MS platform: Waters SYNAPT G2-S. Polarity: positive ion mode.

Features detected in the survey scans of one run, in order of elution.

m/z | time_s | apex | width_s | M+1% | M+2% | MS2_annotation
299.2186 | 501 | 1.4e4 | 14 | - | - |
361.2339 | 501 | 1.2e4 | 12 | - | - |
317.2098 | 501 | 9.1e3 | 26 | - | - |
141.9836 | 501 | 5.7e3 | 127 | - | - |
522.2830 | 501 | 5.5e3 | 69 | - | - |
124.9646 | 501 | 5.3e3 | 132 | - | - |
455.3138 | 501 | 4.7e3 | 21 | - | - |
603.2901 | 501 | 4.6e3 | 77 | 40 | - |
544.2662 | 501 | 3.3e3 | 90 | - | - |
815.6933 | 501 | 3.3e3 | 59 | - | - |
279.0941 | 501 | 3.3e3 | 26 | - | - |
387.2483 | 501 | 3.1e3 | 16 | - | - |
117.9597 | 501 | 2.5e3 | 152 | - | - |
494.3224 | 505 | 1.4e5 | 12 | - | - |
359.2398 | 505 | 5.3e4 | 25 | - | - |
496.3298 | 505 | 7.2e3 | 17 | - | - |
415.3196 | 505 | 4.7e3 | 26 | - | - |
409.3112 | 505 | 4.0e3 | 21 | - | - |
482.2916 | 505 | 3.0e3 | 69 | - | - |
361.2729 | 510 | 4.9e5 | 17 | 23 | - |
184.0734 | 510 | 3.2e5 | 14 | 5 | - |
385.2727 | 510 | 2.3e5 | 17 | - | - |
337.2731 | 510 | 1.5e5 | 17 | 21 | - |
269.2258 | 510 | 1.2e4 | 17 | - | - |
203.1794 | 510 | 7.3e3 | 17 | - | - |
526.3266 | 510 | 7.0e3 | 14 | - | - |
497.1573 | 510 | 5.9e3 | 21 | - | - |
287.2359 | 510 | 2.9e3 | 12 | - | - |
544.3373 | 513 | 3.1e5 | 14 | 29 | - |
566.3196 | 513 | 5.8e4 | 14 | 31 | - |
520.3378 | 519 | 1.8e6 | 13 | 27 | - | LPC 18:2, C26H50NO7P [M+H]+
542.3195 | 519 | 2.3e5 | 13 | 26 | - |
709.4675 | 519 | 2.1e5 | 13 | 34 | - |
388.2416 | 519 | 4.2e4 | 21 | - | - |
502.3270 | 519 | 3.1e4 | 26 | - | - |
769.4670 | 519 | 2.8e4 | 13 | 38 | - |
410.7561 | 519 | 2.5e4 | 21 | - | - |
613.3347 | 519 | 6.0e3 | 21 | - | - |
657.3636 | 519 | 5.9e3 | 39 | - | - |
533.3634 | 522 | 7.7e5 | 18 | 26 | - |
489.3375 | 522 | 6.9e5 | 13 | 23 | - |
445.3117 | 522 | 6.4e5 | 13 | 22 | - |
577.3894 | 522 | 6.4e5 | 13 | 28 | - |
621.4155 | 522 | 4.5e5 | 13 | 29 | - |
313.2342 | 522 | 3.1e5 | 13 | - | - |
665.4411 | 522 | 2.4e5 | 13 | 32 | - |
593.3628 | 522 | 1.1e5 | 18 | - | - |
616.4601 | 522 | 1.0e5 | 13 | - | - |
637.3893 | 522 | 9.2e4 | 13 | - | - |
505.3115 | 522 | 7.6e4 | 13 | 24 | - |
269.2082 | 522 | 6.0e4 | 18 | - | - |
660.4858 | 522 | 5.9e4 | 18 | - | - |
681.4153 | 522 | 5.4e4 | 18 | - | - |
133.0859 | 522 | 1.2e4 | 18 | - | - |
279.2315 | 522 | 1.1e4 | 21 | - | - |
329.2078 | 522 | 1.1e4 | 18 | - | - |
177.1123 | 522 | 1.0e4 | 18 | - | - |
319.2238 | 522 | 4.3e3 | 21 | - | - |
341.2077 | 522 | 2.5e3 | 25 | - | - |
401.2860 | 526 | 7.6e5 | 16 | 18 | - |
357.2602 | 526 | 6.2e5 | 16 | - | - |
546.3528 | 526 | 1.3e5 | 13 | - | - | LPC 20:3, C28H52NO7P [M+H]+
335.2782 | 526 | 4.3e4 | 21 | - | - |
461.2852 | 526 | 4.0e4 | 16 | - | - |
417.2599 | 526 | 2.4e4 | 21 | - | - |
303.2311 | 526 | 2.0e4 | 16 | - | - |
195.1224 | 526 | 9.3e3 | 25 | - | - |
363.2875 | 526 | 8.6e3 | 13 | - | - |
708.4045 | 526 | 8.2e3 | 16 | 36 | - |
762.4122 | 526 | 6.0e3 | 13 | - | - |
215.1793 | 526 | 3.9e3 | 21 | - | - |
654.3919 | 531 | 1.3e4 | 27 | - | - |
576.3268 | 531 | 7.6e3 | 27 | - | - |
690.3931 | 531 | 7.3e3 | 30 | - | - |
676.3759 | 531 | 6.3e3 | 44 | - | - |
780.4259 | 531 | 4.8e3 | 25 | - | - |
724.4006 | 531 | 4.3e3 | 21 | - | - |
738.4180 | 531 | 4.2e3 | 21 | - | - |
764.4297 | 531 | 3.2e3 | 34 | - | - |
722.4171 | 531 | 2.6e3 | 30 | - | - |
496.3393 | 535 | 8.8e6 | 18 | 50 | 9 | LPC 16:0, C24H50NO7P [M+H]+
518.3197 | 535 | 1.1e6 | 18 | 24 | - | C24H50NNaO7P+
478.3276 | 535 | 5.5e5 | 18 | 23 | - |
184.0733 | 535 | 2.5e5 | 18 | - | - |
104.1073 | 535 | 1.9e5 | 18 | - | - |
454.2912 | 535 | 1.7e5 | 18 | - | - |
459.2465 | 535 | 1.0e5 | 18 | - | - |
313.2729 | 535 | 6.9e4 | 18 | - | - |
524.2970 | 535 | 4.4e4 | 18 | - | - |
124.9999 | 535 | 1.2e4 | 34 | - | - |
536.2943 | 535 | 1.1e4 | 18 | - | - |
314.0291 | 535 | 7.9e3 | 25 | - | - |
523.2970 | 535 | 6.4e3 | 27 | - | - |
371.2757 | 540 | 4.4e4 | 14 | - | - |
415.3020 | 540 | 4.2e4 | 14 | - | - |
327.2497 | 540 | 2.4e4 | 18 | - | - |
547.3792 | 540 | 2.2e4 | 18 | - | - |
652.3793 | 540 | 1.9e4 | 25 | - | - |
610.3679 | 540 | 1.2e4 | 21 | - | - |
694.4272 | 540 | 6.1e3 | 14 | - | - |
706.3897 | 540 | 4.8e3 | 23 | - | - |
651.4085 | 540 | 4.7e3 | 39 | - | - |
820.4541 | 540 | 4.7e3 | 43 | - | - |
177.1639 | 540 | 4.3e3 | 21 | - | - |
746.4209 | 540 | 3.0e3 | 48 | - | - |
688.3783 | 540 | 2.6e3 | 30 | - | - |
522.3536 | 544 | 3.2e6 | 18 | 27 | - | LPC 18:1, C26H52NO7P [M+H]+
544.3350 | 544 | 4.1e5 | 18 | 26 | - | C26H52NNaO7P+
480.3065 | 544 | 2.3e5 | 14 | - | - | C23H47NO7P+
636.3843 | 544 | 1.4e5 | 18 | 33 | - |
504.3438 | 544 | 6.5e4 | 18 | - | - |
339.2885 | 544 | 3.4e4 | 18 | - | - |
594.3376 | 544 | 2.4e4 | 21 | - | - |
618.3732 | 544 | 7.1e3 | 48 | - | - |
632.3517 | 544 | 5.7e3 | 35 | - | - |
301.2152 | 544 | 5.1e3 | 25 | - | - |
748.4361 | 544 | 3.4e3 | 44 | - | - |
835.5969 | 544 | 2.5e3 | 27 | - | - |
580.3588 | 549 | 3.8e5 | 16 | 28 | - |
510.3534 | 549 | 9.0e4 | 16 | - | - |
602.3407 | 549 | 8.6e4 | 16 | - | - |
538.3116 | 549 | 8.2e4 | 13 | - | - |
397.2938 | 549 | 2.7e4 | 13 | - | - |
620.3532 | 549 | 1.6e4 | 13 | 36 | - |
738.5016 | 549 | 1.5e4 | 16 | 25 | 28 |
678.3942 | 549 | 3.8e3 | 39 | - | - |
650.3609 | 549 | 2.9e3 | 30 | - | - |
676.4160 | 553 | 9.9e4 | 21 | - | - |
616.3568 | 553 | 7.6e4 | 13 | 32 | - | C29H56NNaO9P+
595.3787 | 553 | 7.4e4 | 13 | - | - |
634.3693 | 553 | 3.2e4 | 18 | - | - |
561.3950 | 553 | 2.8e4 | 13 | - | - |
771.4853 | 553 | 2.0e4 | 13 | 55 | - |
552.3276 | 553 | 1.8e4 | 16 | - | - |
704.4113 | 553 | 1.7e4 | 18 | 39 | - |
648.3843 | 553 | 1.2e4 | 18 | - | - |
662.3618 | 553 | 7.0e3 | 25 | - | - |
665.4195 | 553 | 7.0e3 | 13 | - | - |
468.3068 | 553 | 6.7e3 | 13 | - | - |
692.4090 | 553 | 6.5e3 | 39 | - | - |
670.3657 | 553 | 5.8e3 | 39 | - | - |
794.5605 | 553 | 3.9e3 | 43 | - | - |
788.4676 | 553 | 2.9e3 | 30 | - | - |
645.3303 | 553 | 2.8e3 | 73 | - | - |
606.3744 | 556 | 7.5e4 | 16 | 33 | - |
564.3275 | 556 | 4.5e4 | 16 | 36 | - |
662.3998 | 556 | 3.2e4 | 21 | - | - |
628.3555 | 556 | 2.2e4 | 21 | - | - |
429.3173 | 556 | 1.8e4 | 16 | - | - |
684.3827 | 556 | 1.5e4 | 34 | - | - |
684.4353 | 556 | 1.1e4 | 16 | - | - |
702.4315 | 556 | 1.1e4 | 18 | - | - |
718.4255 | 556 | 7.0e3 | 16 | - | - |
659.4093 | 556 | 4.1e3 | 25 | - | - |
762.4515 | 556 | 3.5e3 | 51 | - | - |
734.4541 | 556 | 3.0e3 | 30 | - | - |
730.4257 | 556 | 3.0e3 | 30 | - | - |
784.4413 | 556 | 2.8e3 | 26 | - | - |
622.3688 | 561 | 6.8e4 | 18 | 30 | - | C30H57NO10P+
632.3888 | 561 | 2.5e4 | 21 | - | - |
419.2758 | 561 | 2.3e4 | 13 | - | - |
463.3014 | 561 | 2.2e4 | 13 | 32 | - |
620.3896 | 561 | 1.7e4 | 14 | - | - |
638.3992 | 561 | 1.0e4 | 30 | - | - |
744.4407 | 561 | 5.2e3 | 30 | - | - |
660.3827 | 561 | 5.1e3 | 21 | - | - |
736.4369 | 561 | 4.4e3 | 21 | - | - |
752.4331 | 561 | 3.8e3 | 18 | - | - |
646.3663 | 561 | 3.4e3 | 34 | - | - |
764.5195 | 565 | 1.1e5 | 43 | 45 | 25 | PE 38:6, C43H74NO8P [M+H]+
646.4049 | 565 | 3.5e4 | 25 | 39 | - |
644.3875 | 565 | 2.0e4 | 21 | - | - |
636.3848 | 565 | 2.0e4 | 26 | 45 | - |
311.2364 | 565 | 2.0e4 | 34 | - | - |
623.5006 | 565 | 1.7e4 | 43 | 45 | 16 |
768.5496 | 565 | 1.5e4 | 43 | 50 | - |
770.5644 | 565 | 9.9e3 | 55 | 33 | - |
716.4464 | 565 | 9.2e3 | 23 | 56 | - |
658.3646 | 565 | 8.9e3 | 23 | - | - |
642.3727 | 565 | 6.5e3 | 21 | - | - |
649.5162 | 565 | 5.2e3 | 55 | 44 | - |
475.3398 | 565 | 3.5e3 | 30 | - | - |
742.5337 | 565 | 3.3e3 | 46 | - | - |
702.3923 | 565 | 3.2e3 | 18 | - | - |
804.5484 | 570 | 1.6e6 | 18 | 46 | 15 |
782.5666 | 570 | 1.4e6 | 38 | 45 | - |
808.5814 | 570 | 3.0e5 | 38 | 45 | 15 |
830.5638 | 570 | 2.4e5 | 18 | 47 | 16 |
820.5225 | 570 | 2.1e5 | 18 | 43 | 18 |
760.5819 | 570 | 6.5e4 | 43 | 44 | 12 |
786.5970 | 570 | 6.2e4 | 48 | 45 | 18 | PC 36:2, C44H84NO8P [M+H]+
828.5481 | 570 | 5.4e4 | 18 | 49 | - |
658.4027 | 570 | 4.9e4 | 25 | - | - |
790.5349 | 570 | 4.1e4 | 46 | 48 | - |
745.4747 | 570 | 3.9e4 | 18 | 50 | 15 |
550.3844 | 570 | 3.2e4 | 18 | - | - |
297.2397 | 570 | 2.8e4 | 23 | - | - |
786.5009 | 570 | 2.3e4 | 39 | 44 | 18 |
847.5419 | 570 | 2.0e4 | 18 | - | - |
756.5503 | 570 | 1.9e4 | 43 | 47 | - |
